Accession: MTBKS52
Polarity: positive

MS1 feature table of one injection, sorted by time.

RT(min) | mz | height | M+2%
15.47 | 633.576 | 1.8e1 | -
15.47 | 295.895 | 8.1e0 | -
15.48 | 602.521 | 3.4e1 | -
15.48 | 537.481 | 2.6e1 | -
15.48 | 621.566 | 2.3e1 | -
15.48 | 589.520 | 1.9e1 | -
15.48 | 522.468 | 4.5e1 | -
15.48 | 154.982 | 3.0e1 | -
15.48 | 616.531 | 2.9e1 | -
15.48 | 623.589 | 2.3e1 | -
15.48 | 258.877 | 2.2e1 | -
15.48 | 600.506 | 2.2e1 | -
15.48 | 937.530 | 1.9e1 | -
15.48 | 111.979 | 1.9e1 | -
15.49 | 140.965 | 2.9e1 | -
15.49 | 570.545 | 1.8e1 | -
15.49 | 597.587 | 1.7e1 | -
15.49 | 354.921 | 1.6e1 | -
15.49 | 124.967 | 1.4e1 | -
15.50 | 574.496 | 3.9e1 | -
15.50 | 526.503 | 3.9e1 | -
15.50 | 553.523 | 3.3e1 | -
15.50 | 607.556 | 2.6e1 | -
15.50 | 642.562 | 2.4e1 | -
15.50 | 514.497 | 1.9e1 | -
15.50 | 629.528 | 1.8e1 | -
15.50 | 495.818 | 8.1e0 | -
15.51 | 146.985 | 3.2e1 | -
15.51 | 525.495 | 2.2e1 | -
15.51 | 468.430 | 2.2e1 | -
15.51 | 480.429 | 2.1e1 | -
15.52 | 554.524 | 4.6e1 | -
15.52 | 581.542 | 2.8e1 | -
15.52 | 563.508 | 2.3e1 | -
15.52 | 521.450 | 1.8e1 | -
15.52 | 686.610 | 1.7e1 | -
15.52 | 653.635 | 1.7e1 | -
15.52 | 635.575 | 1.7e1 | -
15.52 | 304.884 | 1.1e1 | -
15.52 | 136.025 | 1.0e1 | -
15.52 | 187.983 | 7.6e0 | -
15.53 | 494.782 | 3.2e1 | -
15.53 | 616.553 | 3.1e1 | -
15.53 | 163.994 | 2.8e1 | -
15.53 | 137.974 | 2.2e1 | -
15.53 | 342.928 | 1.3e1 | -
15.53 | 111.773 | 8.1e0 | -
15.53 | 648.597 | 3.7e1 | -
15.53 | 551.507 | 3.2e1 | -
15.53 | 644.578 | 3.0e1 | -
15.53 | 532.452 | 3.0e1 | -
15.53 | 678.646 | 2.0e1 | -
15.53 | 456.434 | 1.1e1 | -
15.54 | 618.558 | 4.3e1 | -
15.54 | 634.593 | 3.7e1 | -
15.54 | 523.484 | 3.0e1 | -
15.54 | 482.449 | 3.0e1 | -
15.54 | 300.892 | 2.8e1 | -
15.54 | 441.274 | 1.8e1 | -
15.54 | 499.484 | 1.7e1 | -
15.54 | 629.541 | 1.2e1 | -
15.55 | 520.460 | 3.7e1 | -
15.55 | 512.480 | 3.2e1 | -
15.55 | 579.533 | 3.2e1 | -
15.55 | 413.255 | 2.5e1 | -
15.55 | 605.564 | 2.3e1 | -
15.55 | 617.546 | 2.1e1 | -
15.55 | 703.656 | 9.1e0 | -
15.56 | 546.472 | 3.8e1 | -
15.56 | 610.586 | 3.6e1 | -
15.56 | 660.604 | 3.2e1 | -
15.56 | 646.591 | 3.1e1 | -
15.56 | 549.492 | 2.7e1 | -
15.56 | 631.569 | 1.9e1 | -
15.56 | 507.443 | 1.7e1 | -
15.56 | 207.012 | 9.7e0 | -
15.57 | 510.463 | 4.0e1 | -
15.57 | 676.615 | 1.7e1 | -
15.57 | 587.486 | 1.3e1 | -
15.57 | 109.525 | 1.2e1 | -
15.58 | 537.492 | 3.0e1 | -
15.58 | 684.570 | 1.6e1 | -
15.58 | 505.218 | 1.5e1 | -
15.58 | 478.404 | 1.0e1 | -
15.58 | 113.525 | 1.0e1 | -
15.59 | 632.572 | 3.7e1 | -
15.59 | 662.612 | 2.9e1 | -
15.59 | 494.439 | 2.9e1 | -
15.59 | 521.457 | 1.8e1 | -
15.59 | 481.432 | 1.1e1 | -
15.59 | 617.390 | 2.3e1 | -
15.60 | 141.992 | 5.0e1 | -
15.61 | 145.961 | 4.2e1 | -
15.61 | 565.512 | 4.2e1 | -
15.61 | 563.500 | 3.2e1 | -
15.61 | 609.589 | 3.2e1 | -
15.61 | 553.513 | 2.8e1 | -
15.61 | 313.889 | 1.8e1 | -
15.62 | 932.556 | 3.0e1 | -
15.62 | 142.996 | 2.6e1 | -
15.62 | 484.462 | 2.3e1 | -
15.62 | 140.963 | 2.3e1 | -
15.62 | 100.969 | 2.0e1 | -
15.62 | 671.588 | 1.3e1 | -
15.63 | 568.539 | 4.7e1 | -
15.63 | 660.600 | 3.3e1 | -
15.63 | 245.876 | 2.4e1 | -
15.63 | 649.592 | 1.8e1 | -
15.63 | 472.464 | 1.0e1 | -
15.64 | 555.540 | 2.7e1 | -
15.64 | 575.503 | 2.4e1 | -
15.64 | 514.509 | 1.8e1 | -
15.64 | 103.966 | 1.8e1 | -
15.64 | 668.559 | 1.4e1 | -
15.64 | 656.559 | 2.1e1 | -
15.64 | 688.629 | 2.0e1 | -
15.65 | 608.577 | 4.9e1 | -
15.65 | 138.982 | 2.5e1 | -
15.65 | 633.585 | 2.2e1 | -
15.65 | 570.450 | 1.8e1 | -
15.66 | 591.509 | 4.3e1 | -
15.66 | 565.525 | 3.6e1 | -
15.66 | 496.461 | 3.6e1 | -
15.66 | 624.598 | 3.4e1 | -
15.66 | 498.478 | 3.4e1 | -
15.66 | 115.972 | 3.0e1 | -
15.66 | 676.617 | 2.3e1 | -
15.66 | 698.618 | 1.6e1 | -
15.66 | 114.025 | 1.5e1 | -
15.66 | 669.579 | 1.2e1 | -
15.66 | 517.425 | 9.1e0 | -
15.67 | 338.326 | 5.0e1 | -
15.67 | 540.513 | 4.9e1 | -
15.67 | 593.554 | 3.7e1 | -
15.67 | 650.610 | 3.5e1 | -
15.67 | 453.753 | 2.9e1 | -
15.67 | 523.478 | 2.1e1 | -
15.68 | 300.892 | 2.8e1 | -
15.68 | 470.447 | 2.0e1 | -
15.68 | 128.956 | 1.2e1 | -
15.68 | 117.973 | 1.1e1 | -
15.69 | 600.503 | 3.7e1 | -
15.69 | 532.452 | 3.0e1 | -
15.69 | 286.890 | 1.6e1 | -
15.70 | 631.568 | 2.4e1 | -
15.70 | 300.896 | 2.3e1 | -
15.70 | 603.537 | 2.2e1 | -
15.70 | 647.588 | 2.1e1 | -
15.70 | 101.017 | 2.1e1 | -
15.70 | 615.522 | 1.7e1 | -
15.70 | 499.485 | 1.2e1 | -
15.70 | 662.619 | 3.5e1 | -
15.70 | 621.574 | 2.3e1 | -
15.70 | 598.590 | 1.7e1 | -
15.71 | 938.530 | 4.7e1 | -
15.71 | 715.144 | 2.6e1 | -
15.71 | 541.527 | 2.3e1 | -
15.71 | 110.524 | 1.8e1 | -
15.71 | 124.092 | 1.0e1 | -
15.71 | 170.096 | 9.1e0 | -
15.72 | 560.486 | 3.8e1 | -
15.72 | 577.510 | 2.9e1 | -
15.73 | 522.468 | 4.7e1 | -
15.73 | 573.366 | 3.5e1 | -
15.73 | 587.501 | 1.5e1 | -
15.74 | 588.503 | 4.2e1 | -
15.74 | 534.473 | 4.0e1 | -
15.74 | 567.531 | 3.7e1 | -
15.74 | 482.445 | 2.5e1 | -
15.74 | 500.484 | 1.7e1 | -
15.75 | 508.455 | 3.6e1 | -
15.75 | 111.984 | 1.3e1 | -
15.75 | 724.591 | 9.1e0 | -
15.75 | 512.492 | 3.7e1 | -
15.75 | 638.614 | 3.6e1 | -
15.75 | 544.448 | 2.1e1 | -
15.75 | 682.608 | 1.8e1 | -
15.75 | 726.654 | 9.1e0 | -
15.76 | 622.591 | 4.8e1 | -
15.76 | 574.504 | 4.7e1 | -
15.76 | 496.451 | 4.3e1 | -
15.76 | 605.554 | 3.8e1 | -
15.76 | 565.520 | 3.7e1 | -
15.76 | 163.994 | 2.3e1 | -
15.76 | 454.406 | 8.1e0 | -
15.77 | 100.963 | 1.5e1 | -
15.78 | 540.510 | 4.9e1 | -
15.78 | 610.589 | 4.6e1 | -
15.78 | 546.468 | 4.3e1 | -
15.78 | 338.332 | 4.0e1 | -
15.78 | 413.252 | 3.5e1 | -
15.78 | 595.569 | 3.0e1 | -
15.78 | 453.759 | 2.9e1 | -
15.78 | 688.635 | 2.4e1 | -
15.78 | 645.590 | 2.0e1 | -
15.78 | 154.988 | 1.5e1 | -
15.78 | 559.465 | 1.3e1 | -
15.79 | 586.504 | 4.1e1 | -
15.79 | 511.484 | 2.9e1 | -
15.79 | 165.993 | 2.6e1 | -
